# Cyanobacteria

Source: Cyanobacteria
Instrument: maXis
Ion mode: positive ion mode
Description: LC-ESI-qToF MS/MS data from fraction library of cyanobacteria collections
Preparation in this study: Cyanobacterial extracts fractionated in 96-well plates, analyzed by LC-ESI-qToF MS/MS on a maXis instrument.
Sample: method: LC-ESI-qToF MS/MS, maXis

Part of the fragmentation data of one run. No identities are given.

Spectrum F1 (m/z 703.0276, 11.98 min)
```
(700.6271 7%)
(699.9797 7%)
(609.3497 6%)
(585.2458 6%)
(567.4858 7%)
(566.8945 16%)
(522.9583 6%)
(498.8942 24%)
(432.9217 6%)
(430.9148 66%)
(365.9441 7%)
(362.9297 19%)
(320.2536 6%)
(295.9742 6%)
(251.0738 6%)
(242.9310 6%)
(227.9556 8%)
(226.9517 100%)
(192.1340 7%)
(186.1251 7%)
(162.9476 6%)
(158.9635 51%)
```

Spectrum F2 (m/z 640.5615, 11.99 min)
```
(637.3923 46%)
(605.3190 37%)
(573.5692 33%)
(571.3156 41%)
(570.3148 57%)
(569.4499 35%)
(569.3136 100%)
(505.7299 36%)
(463.8787 35%)
(408.4398 32%)
(379.8138 31%)
(351.1569 36%)
(304.9759 33%)
(265.9615 32%)
(226.9518 44%)
(215.0942 36%)
(199.0881 33%)
(197.9729 33%)
(137.1179 44%)
(136.1195 33%)
(130.1559 46%)
(123.0947 32%)
```

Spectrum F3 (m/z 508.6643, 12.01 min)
```
(506.5269 12%)
(505.5840 11%)
(493.5526 14%)
(492.5482 53%)
(473.3087 14%)
(441.2978 28%)
(369.4063 10%)
(368.4255 12%)
(286.3084 16%)
(285.2983 21%)
(284.2917 75%)
(283.3190 13%)
(282.3128 45%)
(258.2749 19%)
(257.2636 39%)
(256.2610 100%)
(255.2852 23%)
(254.2820 24%)
(240.2706 10%)
(197.8928 12%)
(126.8934 10%)
(84.1017 11%)
```

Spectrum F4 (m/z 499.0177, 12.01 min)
```
(496.3258 11%)
(496.2583 6%)
(496.1082 6%)
(495.8034 7%)
(467.3194 7%)
(463.7776 6%)
(456.3077 8%)
(455.3038 15%)
(445.4301 6%)
(435.2218 5%)
(393.2091 5%)
(380.1603 6%)
(362.9238 21%)
(339.1892 6%)
(302.2872 6%)
(296.9901 6%)
(293.9495 7%)
(226.9503 100%)
(184.8812 8%)
(159.9659 10%)
(158.9637 13%)
(109.0300 6%)
```

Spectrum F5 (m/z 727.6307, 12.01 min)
```
(726.0480 50%)
(725.4382 61%)
(724.5228 49%)
(685.4278 97%)
(610.8354 64%)
(525.8761 51%)
(456.8236 50%)
(456.4112 55%)
(420.8823 70%)
(374.9110 52%)
(362.9232 100%)
(359.2020 50%)
(353.0553 49%)
(311.2960 47%)
(301.1709 52%)
(294.7551 52%)
(265.9594 49%)
(253.8703 47%)
(252.8822 48%)
(226.9524 66%)
(209.0373 59%)
(170.8167 54%)
```

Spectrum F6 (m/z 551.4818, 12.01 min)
```
(549.3416 4%)
(548.3925 4%)
(534.5726 6%)
(510.5457 10%)
(509.5439 44%)
(508.5406 100%)
(493.5487 8%)
(492.5476 16%)
(482.2605 5%)
(481.2591 13%)
(417.9217 5%)
(323.3715 4%)
(256.2650 4%)
(255.2767 4%)
(230.1092 5%)
```

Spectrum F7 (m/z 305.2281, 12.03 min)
```
(303.1474 100%)
(303.1081 92%)
(288.9800 28%)
(285.1705 27%)
(243.2804 43%)
(189.0483 29%)
```

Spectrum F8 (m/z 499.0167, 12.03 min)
```
(497.2378 14%)
(496.2858 7%)
(458.9413 7%)
(455.3106 8%)
(441.3181 8%)
(433.2029 8%)
(430.9183 8%)
(430.1809 10%)
(412.2103 8%)
(362.9235 32%)
(333.1099 11%)
(321.8742 8%)
(320.8648 9%)
(299.1888 7%)
(294.9377 16%)
(255.9704 7%)
(228.9540 16%)
(227.9565 12%)
(226.9498 100%)
(197.9770 11%)
(158.9611 32%)
(118.0345 8%)
```

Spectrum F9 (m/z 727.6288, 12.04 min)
```
(725.6804 40%)
(724.9230 42%)
(699.3469 45%)
(686.4319 55%)
(685.4261 42%)
(589.4768 71%)
(587.5557 39%)
(559.4632 40%)
(466.8123 41%)
(457.8366 36%)
(430.2016 39%)
(371.1525 37%)
(364.9229 40%)
(363.9353 45%)
(362.9248 56%)
(291.1896 36%)
(271.0756 36%)
(253.8800 45%)
(244.9218 44%)
(236.9782 55%)
(226.9499 100%)
(158.9630 64%)
```

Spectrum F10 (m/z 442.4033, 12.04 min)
```
(440.4957 100%)
(440.2491 69%)
(439.5096 92%)
(439.3264 84%)
(439.2552 86%)
(419.2409 92%)
(387.3172 78%)
(374.2216 73%)
(275.1032 78%)
(265.9535 73%)
(242.9236 73%)
(227.2689 80%)
(215.0173 73%)
(173.1339 69%)
```

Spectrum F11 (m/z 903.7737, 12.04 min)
```
(901.6229 11%)
(770.8474 41%)
(739.4435 9%)
(734.5010 10%)
(702.8553 26%)
(661.2937 13%)
(634.8727 21%)
(570.9294 9%)
(566.8763 13%)
(530.9717 8%)
(529.8948 9%)
(498.9148 16%)
(430.9107 37%)
(395.2004 10%)
(362.9260 49%)
(345.2443 9%)
(295.0219 9%)
(294.9330 10%)
(285.0596 9%)
(284.2607 9%)
(226.9511 100%)
(158.9638 8%)
```

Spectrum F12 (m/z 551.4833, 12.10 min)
```
(510.5565 5%)
(509.5490 33%)
(508.5457 100%)
(492.5555 6%)
(481.2653 6%)
(226.9496 7%)
```

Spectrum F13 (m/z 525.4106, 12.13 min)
```
(523.5996 39%)
(523.4363 24%)
(523.2823 48%)
(522.5892 52%)
(522.3074 26%)
(506.5627 25%)
(500.9447 24%)
(490.3048 39%)
(455.3156 56%)
(423.1635 23%)
(303.1372 32%)
(298.3444 26%)
(285.0948 24%)
(271.2769 34%)
(270.3142 27%)
(265.9614 31%)
(226.9570 34%)
(199.0966 25%)
(185.8810 29%)
(184.8867 100%)
(173.0903 23%)
(131.1681 27%)
```

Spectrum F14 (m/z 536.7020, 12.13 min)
```
(534.5724 37%)
(534.2931 36%)
(533.5877 32%)
(509.5609 33%)
(508.5311 38%)
(506.9524 32%)
(494.5333 53%)
(492.5515 38%)
(491.7907 32%)
(401.9268 50%)
(378.7484 30%)
(369.1867 31%)
(285.3013 43%)
(284.2938 87%)
(270.2848 37%)
(265.9612 100%)
(254.2881 34%)
(254.1382 32%)
(226.9484 94%)
(158.9674 38%)
(122.1038 31%)
(107.0720 35%)
```

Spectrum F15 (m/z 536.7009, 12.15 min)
```
(534.5629 25%)
(533.7065 34%)
(533.5444 33%)
(508.5492 27%)
(495.5345 38%)
(494.5278 38%)
(492.5553 41%)
(477.3289 27%)
(353.8171 29%)
(336.9379 26%)
(319.8233 34%)
(285.3039 27%)
(284.2919 49%)
(265.9627 100%)
(256.2672 34%)
(254.2875 46%)
(252.8870 31%)
(232.9768 25%)
(231.9375 29%)
(228.9532 33%)
(226.9528 94%)
(116.1062 26%)
```

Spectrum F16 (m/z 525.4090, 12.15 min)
```
(523.5950 80%)
(523.5569 31%)
(523.5142 24%)
(523.3610 13%)
(523.2729 22%)
(522.6859 15%)
(522.6016 100%)
(522.3039 13%)
(491.2750 15%)
(484.8177 16%)
(462.2822 13%)
(391.9187 16%)
(333.9569 18%)
(296.3375 17%)
(286.3024 13%)
(256.2745 15%)
(255.9911 17%)
(254.2765 15%)
(253.8784 12%)
(226.9495 26%)
(213.0072 13%)
(184.8910 18%)
```

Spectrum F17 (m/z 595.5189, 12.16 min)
```
(595.5236 37%)
(593.6308 37%)
(593.4484 34%)
(566.2880 37%)
(551.5880 48%)
(549.2679 34%)
(548.0421 34%)
(527.3017 39%)
(526.2860 100%)
(525.2889 100%)
(509.3256 33%)
(494.5597 40%)
(437.2195 34%)
(401.9638 34%)
(388.9464 36%)
(362.9268 53%)
(270.3014 33%)
(269.8632 33%)
(252.8727 33%)
(226.9517 69%)
(158.9620 49%)
(133.0825 45%)
```

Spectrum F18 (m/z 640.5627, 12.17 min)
```
(637.3859 49%)
(569.2980 95%)
(567.3147 48%)
(553.2711 63%)
(548.5729 58%)
(502.9330 48%)
(497.2839 83%)
(393.2194 52%)
(373.0083 49%)
(283.2663 80%)
(265.9598 51%)
(255.2242 100%)
(226.9522 96%)
(186.0872 66%)
(158.9635 63%)
(150.1272 58%)
(137.1366 55%)
(136.0854 58%)
(130.9904 57%)
(130.1580 61%)
(129.9880 58%)
(108.0796 59%)
```

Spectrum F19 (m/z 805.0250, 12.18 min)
```
(803.4724 15%)
(673.8949 18%)
(671.4518 9%)
(634.8878 10%)
(566.8898 26%)
(555.5527 9%)
(537.9250 10%)
(532.5283 11%)
(498.8900 23%)
(455.3136 11%)
(430.9154 32%)
(362.9230 16%)
(295.1431 10%)
(294.9426 22%)
(273.0594 11%)
(271.0836 10%)
(269.9284 10%)
(265.9619 9%)
(227.9546 16%)
(226.9500 100%)
(158.9644 21%)
(129.9880 10%)
```

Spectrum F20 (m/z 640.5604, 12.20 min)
```
(638.7503 66%)
(638.4301 70%)
(623.4947 62%)
(593.5560 59%)
(571.3285 61%)
(569.3275 70%)
(470.8009 72%)
(469.9292 75%)
(469.1574 70%)
(420.8917 61%)
(379.9234 63%)
(364.9413 76%)
(362.9291 63%)
(302.8677 69%)
(284.2796 73%)
(265.9624 65%)
(232.9778 61%)
(228.9566 68%)
(226.9563 63%)
(214.1212 59%)
(137.1020 72%)
(136.1066 100%)
```

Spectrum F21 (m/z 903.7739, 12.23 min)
```
(838.8494 10%)
(771.8433 10%)
(770.8517 44%)
(702.8702 17%)
(634.8851 15%)
(606.3096 11%)
(572.9273 13%)
(566.8885 17%)
(551.3127 11%)
(498.8966 14%)
(475.4228 11%)
(469.9280 14%)
(460.2357 10%)
(430.9231 18%)
(362.9267 36%)
(299.0705 14%)
(294.9369 17%)
(256.9643 12%)
(227.9607 11%)
(226.9505 100%)
(203.1263 11%)
(158.9664 18%)
```

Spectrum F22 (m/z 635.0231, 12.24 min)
```
(633.4462 12%)
(632.8322 9%)
(632.3718 11%)
(569.3215 16%)
(567.3027 9%)
(566.8800 16%)
(565.3822 9%)
(498.8964 29%)
(485.2720 9%)
(447.9002 9%)
(430.9134 69%)
(374.0149 10%)
(362.9266 75%)
(294.9517 9%)
(277.7674 9%)
(268.3055 9%)
(258.9723 9%)
(226.9503 76%)
(214.1231 9%)
(158.9635 100%)
(125.1183 11%)
(122.0956 15%)
```

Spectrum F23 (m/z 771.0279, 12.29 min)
```
(769.4755 11%)
(767.5240 9%)
(634.8720 14%)
(566.8833 28%)
(531.5195 8%)
(502.9233 7%)
(499.9114 15%)
(498.9909 7%)
(498.9043 37%)
(431.4712 9%)
(430.9104 47%)
(430.7647 7%)
(362.9261 43%)
(336.1961 7%)
(294.9366 11%)
(266.1752 7%)
(226.9939 7%)
(226.9503 100%)
(226.8021 8%)
(158.9626 25%)
(118.1366 7%)
(108.0831 9%)
```

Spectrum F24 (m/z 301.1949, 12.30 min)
```
(299.1893 57%)
(299.1146 74%)
(282.2826 79%)
(271.3224 68%)
(252.8770 85%)
(245.2373 100%)
(233.1142 66%)
(232.9748 72%)
(217.0624 72%)
```

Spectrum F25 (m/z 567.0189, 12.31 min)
```
(565.4400 15%)
(565.3639 15%)
(565.3200 27%)
(564.3776 16%)
(549.5656 15%)
(548.5682 14%)
(547.3383 15%)
(530.5241 24%)
(522.5771 13%)
(520.5800 22%)
(498.8980 15%)
(496.9178 13%)
(431.9392 15%)
(430.9108 69%)
(362.9265 100%)
(294.9337 30%)
(268.2953 16%)
(265.9632 16%)
(233.1934 15%)
(227.9525 21%)
(226.9507 90%)
(158.9615 60%)
```

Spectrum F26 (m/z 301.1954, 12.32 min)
```
(301.1967 68%)
(299.2178 95%)
(299.1170 96%)
(271.0638 71%)
(254.8777 73%)
(245.1846 68%)
(236.8967 82%)
(229.1125 79%)
(184.8920 80%)
(172.1125 100%)
(169.1185 63%)
(162.9959 64%)
(129.9857 73%)
```

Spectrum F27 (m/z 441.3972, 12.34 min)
```
(439.5052 59%)
(439.2956 39%)
(439.2247 80%)
(438.7896 30%)
(438.5058 56%)
(438.2895 36%)
(438.2432 100%)
(399.2359 30%)
(338.1479 30%)
(332.7109 30%)
(304.9902 39%)
(286.3226 39%)
(284.9607 36%)
(271.1428 30%)
(268.2933 32%)
(256.9630 29%)
(255.1227 33%)
(238.9502 40%)
(232.9963 46%)
(226.9539 56%)
(186.8889 42%)
(165.0168 30%)
```

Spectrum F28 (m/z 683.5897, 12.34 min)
```
(681.3346 36%)
(616.3007 36%)
(613.3401 53%)
(566.9055 44%)
(514.8458 41%)
(498.9127 36%)
(480.9221 39%)
(446.8622 37%)
(430.9202 36%)
(430.0970 42%)
(371.0935 36%)
(362.9243 36%)
(345.0210 50%)
(304.9937 40%)
(281.0110 36%)
(274.1259 40%)
(237.0777 42%)
(226.9534 100%)
(209.0359 39%)
(184.2057 34%)
(158.9664 40%)
(128.1549 36%)
```

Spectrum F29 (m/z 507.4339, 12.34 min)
```
(493.5505 26%)
(492.5522 78%)
(469.3348 23%)
(442.3144 25%)
(441.3011 40%)
(437.2300 32%)
(405.4741 16%)
(399.4665 16%)
(369.8909 20%)
(356.8402 17%)
(300.9693 32%)
(286.3047 43%)
(284.2950 71%)
(283.3163 24%)
(282.3145 100%)
(268.2967 24%)
(258.2766 49%)
(257.2676 23%)
(256.2636 70%)
(254.2825 75%)
(226.9512 16%)
(165.0168 19%)
```

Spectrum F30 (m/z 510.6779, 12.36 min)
```
(508.5430 100%)
(507.3266 4%)
(493.5482 5%)
(492.5478 5%)
(282.3116 7%)
(256.2639 11%)
```
